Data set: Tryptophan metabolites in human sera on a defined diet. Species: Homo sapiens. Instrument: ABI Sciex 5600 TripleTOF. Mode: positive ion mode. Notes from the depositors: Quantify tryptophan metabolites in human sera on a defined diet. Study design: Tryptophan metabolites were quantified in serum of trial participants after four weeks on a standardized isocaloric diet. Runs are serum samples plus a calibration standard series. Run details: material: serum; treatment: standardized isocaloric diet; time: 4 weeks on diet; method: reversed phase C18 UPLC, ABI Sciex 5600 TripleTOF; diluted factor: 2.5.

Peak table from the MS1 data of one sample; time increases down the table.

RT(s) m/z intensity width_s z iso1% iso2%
550 118.948 8.6e1 41 - - -
550 166.104 7.1e1 28 - - -
552 193.105 2.6e2 23 - - -
552 325.201 2.0e2 37 - - -
552 218.136 9.4e1 11 - - -
552 153.069 8.1e1 37 - - -
554 177.108 8.8e1 41 - - -
554 105.079 8.3e1 34 - - -
557 233.142 4.2e2 14 - - -
557 267.152 2.1e2 18 - - -
557 137.075 1.2e2 60 - - -
557 61.011 1.1e2 94 - - -
557 144.079 7.8e1 21 - - -
557 82.020 7.4e1 32 - - -
561 69.998 2.7e2 115 - - -
561 281.167 2.3e2 16 - - -
561 84.003 1.9e2 78 - - -
561 182.099 6.1e1 18 - - -
566 293.172 6.4e2 14 - - -
566 87.051 6.2e2 9 - - -
566 315.215 5.8e2 16 - - -
566 241.170 5.1e2 28 - - -
566 183.120 4.9e2 14 - - -
566 71.934 2.3e2 69 - - -
566 330.303 2.0e2 18 - - -
566 171.014 1.6e2 14 - - -
566 99.052 7.4e1 48 - - -
566 102.021 6.6e1 97 - - -
568 353.359 3.4e2 14 - - -
568 159.978 3.3e2 44 - - -
568 234.117 2.6e2 21 - - -
568 117.970 2.3e2 28 - - -
568 368.282 2.2e2 14 - - -
568 293.228 2.1e2 14 - - -
568 109.076 2.0e2 14 - - -
568 169.104 2.0e2 18 - - -
568 102.962 1.8e2 14 - - -
568 185.113 1.5e2 32 - - -
568 221.178 1.5e2 16 - - -
568 182.980 1.5e2 16 - - -
